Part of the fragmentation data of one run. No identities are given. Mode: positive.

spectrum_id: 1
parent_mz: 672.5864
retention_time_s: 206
moz: [270.314, 282.314, 399.234, 483.368, 637.470]
intensity: [3, 100, 3, 3, 4]

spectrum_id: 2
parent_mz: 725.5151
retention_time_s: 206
moz: [270.317, 335.126, 340.353, 363.319, 382.268, 413.261, 414.282, 447.306, 473.920, 474.431, 529.966, 529.988, 530.480, 665.113, 665.505, 665.564, 665.576, 725.523]
intensity: [9, 100, 7, 10, 16, 63, 8, 8, 19, 7, 18, 13, 44, 8, 16, 34, 12, 95]

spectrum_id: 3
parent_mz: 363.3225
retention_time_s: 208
moz: [57.073, 99.117, 127.079, 139.072, 149.022, 209.151, 247.131, 251.198, 328.288, 346.298, 363.324]
intensity: [1, 1, 1, 2, 18, 8, 2, 33, 2, 1, 100]

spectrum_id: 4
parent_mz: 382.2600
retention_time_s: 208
moz: [98.975, 103.131, 135.078, 137.130, 204.143, 308.300, 322.242, 322.310, 324.325, 333.275, 340.250, 354.376, 364.354, 365.260, 365.291, 365.318, 365.341, 382.265]
intensity: [4, 5, 3, 4, 3, 5, 34, 9, 19, 8, 3, 60, 9, 3, 5, 3, 4, 100]

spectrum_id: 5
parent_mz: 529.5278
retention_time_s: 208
moz: [256.263, 473.916, 529.533]
intensity: [100, 2, 68]

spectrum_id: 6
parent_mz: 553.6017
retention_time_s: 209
moz: [270.315, 495.495, 553.598]
intensity: [100, 2, 12]

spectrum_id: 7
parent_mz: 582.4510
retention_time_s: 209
moz: [88.113, 270.316, 271.318, 282.328, 298.315, 303.150, 313.331, 495.498, 564.375, 565.262, 582.453]
intensity: [2, 100, 4, 2, 8, 2, 3, 2, 3, 5, 53]

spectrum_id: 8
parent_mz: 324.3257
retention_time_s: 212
moz: [71.087, 84.082, 95.090, 101.065, 149.024, 201.051, 205.083, 205.094, 220.978, 223.111, 242.243, 263.978, 279.093, 279.155, 279.170, 307.194, 324.327]
intensity: [1, 1, 1, 1, 16, 1, 3, 1, 1, 1, 2, 1, 2, 9, 4, 1, 100]

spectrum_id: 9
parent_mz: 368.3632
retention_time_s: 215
moz: [59.063, 69.070, 71.062, 88.113, 89.118, 90.123, 102.093, 266.247, 275.281, 282.317, 310.312, 323.313, 350.341, 350.377, 351.211, 351.325, 351.358]
intensity: [100, 3, 12, 18, 8, 2, 3, 2, 2, 3, 34, 4, 8, 12, 4, 7, 3]

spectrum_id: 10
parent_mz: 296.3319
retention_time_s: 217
moz: [55.057, 69.072, 83.087, 97.102, 121.028, 149.023, 205.085, 279.160, 296.333]
intensity: [1, 1, 1, 2, 2, 57, 10, 10, 100]

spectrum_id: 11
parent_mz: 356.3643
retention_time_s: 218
moz: [59.063, 298.310, 338.341, 338.372, 339.328, 356.363]
intensity: [96, 19, 2, 2, 3, 100]

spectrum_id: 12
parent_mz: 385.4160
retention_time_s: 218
moz: [88.113, 298.311, 299.315, 367.376, 385.415]
intensity: [100, 16, 2, 2, 40]

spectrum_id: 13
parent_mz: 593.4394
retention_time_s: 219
moz: [89.059, 133.086, 149.026, 177.109, 205.088, 265.154, 279.159, 284.297, 284.333, 296.331, 298.311, 310.313, 341.344, 377.801, 385.375, 458.780, 584.929, 593.441]
intensity: [6, 11, 3, 3, 4, 2, 10, 77, 3, 87, 13, 4, 3, 3, 2, 3, 16, 100]

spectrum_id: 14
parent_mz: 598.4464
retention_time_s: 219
moz: [298.312, 299.314, 300.318, 301.140, 301.313, 598.445]
intensity: [6, 10, 11, 100, 2, 27]

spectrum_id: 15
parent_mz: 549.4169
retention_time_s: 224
moz: [89.059, 133.088, 177.116, 221.140, 265.158, 270.315, 271.319, 317.095, 317.116, 377.119, 385.361, 397.237, 406.255, 414.757, 489.248, 490.268, 540.906, 549.414]
intensity: [5, 4, 11, 2, 4, 25, 21, 3, 10, 6, 3, 2, 4, 2, 40, 4, 31, 100]

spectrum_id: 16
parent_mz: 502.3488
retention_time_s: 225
moz: [165.092, 289.106, 345.163, 359.208, 401.226, 457.285, 467.377, 485.351, 502.344]
intensity: [2, 7, 16, 3, 82, 87, 7, 11, 100]

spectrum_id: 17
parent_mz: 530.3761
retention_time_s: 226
moz: [58.066, 74.099, 140.145, 256.263, 401.211, 401.233, 413.279, 417.290, 436.382, 457.282, 470.285, 471.294, 473.920, 474.405, 474.429, 495.422, 513.389, 530.377]
intensity: [2, 11, 4, 1, 1, 2, 1, 2, 1, 4, 2, 1, 8, 2, 2, 2, 1, 100]

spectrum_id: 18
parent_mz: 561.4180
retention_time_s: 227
moz: [88.113, 102.128, 171.148, 282.279, 282.312, 282.321, 283.223, 283.282, 283.317, 402.236, 423.082, 457.232, 479.267, 502.347, 526.433, 544.377, 544.403, 561.417]
intensity: [11, 1, 1, 3, 6, 4, 1, 1, 7, 1, 1, 1, 22, 1, 1, 2, 1, 100]

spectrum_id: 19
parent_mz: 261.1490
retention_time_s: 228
moz: [98.977, 99.978, 107.050, 135.084, 140.002, 141.011, 141.044, 148.124, 158.998, 159.006, 159.035, 159.999, 160.037, 174.112, 201.035, 201.059, 244.125]
intensity: [100, 63, 20, 31, 87, 46, 43, 24, 28, 18, 40, 12, 31, 19, 28, 48, 8]

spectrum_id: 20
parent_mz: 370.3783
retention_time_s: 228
moz: [58.068, 59.063, 88.114, 254.282, 310.305, 312.329, 314.313, 317.325, 325.334, 335.324, 338.375, 352.231, 352.363, 352.396, 353.250, 353.286, 353.312, 353.341]
intensity: [5, 100, 6, 18, 12, 24, 6, 9, 49, 5, 5, 6, 55, 35, 7, 5, 5, 47]

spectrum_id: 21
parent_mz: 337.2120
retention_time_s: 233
moz: [59.063, 59.085, 69.072, 70.073, 81.073, 84.083, 95.090, 96.091, 119.089, 150.139, 279.092, 301.293, 302.293, 319.300, 320.304, 337.214]
intensity: [100, 3, 5, 2, 4, 2, 4, 2, 2, 2, 8, 3, 13, 8, 47, 66]

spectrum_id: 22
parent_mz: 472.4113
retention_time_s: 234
moz: [58.887, 59.063, 88.108, 102.132, 139.079, 411.261, 413.269, 413.291, 414.266, 414.287, 423.334, 455.304, 455.351, 472.409]
intensity: [4, 38, 6, 8, 1, 2, 41, 4, 29, 6, 4, 2, 12, 100]

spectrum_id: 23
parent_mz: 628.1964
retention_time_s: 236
moz: [73.048, 207.032, 223.064, 241.074, 266.998, 281.052, 297.083, 341.018, 355.071, 371.102, 389.119, 429.090, 445.120, 593.159, 611.172, 628.195]
intensity: [2, 7, 23, 4, 19, 18, 9, 17, 81, 100, 4, 16, 30, 8, 3, 83]

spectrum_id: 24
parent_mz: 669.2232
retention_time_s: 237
moz: [59.064, 279.097, 279.110, 279.130, 301.140, 361.810, 391.322, 391.341, 413.266, 529.972, 529.990, 530.474, 607.199, 608.155, 608.890, 609.177, 633.418, 669.218]
intensity: [14, 4, 3, 6, 1, 1, 5, 1, 8, 2, 8, 5, 3, 1, 5, 2, 1, 100]

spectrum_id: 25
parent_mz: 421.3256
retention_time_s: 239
moz: [143.117, 256.947, 257.007, 257.023, 308.287, 314.300, 326.041, 338.969, 348.331, 350.337, 360.946, 361.307, 362.143, 363.333, 364.355, 376.264, 385.339, 421.329]
intensity: [6, 3, 3, 3, 4, 2, 2, 3, 3, 4, 4, 11, 2, 8, 16, 4, 2, 100]

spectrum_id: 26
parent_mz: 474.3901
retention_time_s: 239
moz: [59.069, 149.059, 310.304, 362.184, 401.219, 401.243, 414.274, 414.328, 414.354, 416.364, 418.238, 418.259, 439.312, 439.382, 456.384, 456.408, 457.277, 457.292]
intensity: [20, 30, 19, 98, 100, 98, 55, 27, 27, 21, 44, 25, 19, 33, 31, 14, 56, 88]

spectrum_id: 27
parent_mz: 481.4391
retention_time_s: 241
moz: [58.066, 88.113, 140.142, 167.990, 194.150, 284.330, 285.335, 308.332, 369.308, 413.252, 413.285, 425.368, 446.436, 459.327, 459.344, 463.416, 463.464, 464.438]
intensity: [5, 16, 17, 14, 9, 55, 27, 5, 7, 6, 6, 28, 15, 6, 12, 8, 100, 22]

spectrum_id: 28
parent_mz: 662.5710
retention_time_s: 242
moz: [272.294, 284.330, 379.348, 384.415, 391.294, 662.571]
intensity: [100, 15, 2, 3, 5, 68]

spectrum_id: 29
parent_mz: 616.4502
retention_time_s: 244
moz: [88.113, 205.087, 279.161, 284.331, 285.334, 338.346, 338.363, 338.384, 416.321, 416.340, 529.339, 556.371, 556.436, 581.413, 581.468, 616.452]
intensity: [11, 1, 2, 13, 1, 1, 1, 2, 1, 1, 1, 1, 2, 1, 1, 100]

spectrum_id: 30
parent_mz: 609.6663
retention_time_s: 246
moz: [284.331, 285.333, 326.341, 609.666]
intensity: [100, 3, 36, 28]

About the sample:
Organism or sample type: Mus musculus
Treatment: control diet
Time: 24 weeks of age
Material: dorsal root ganglia
Strain: C57BL/6
Project: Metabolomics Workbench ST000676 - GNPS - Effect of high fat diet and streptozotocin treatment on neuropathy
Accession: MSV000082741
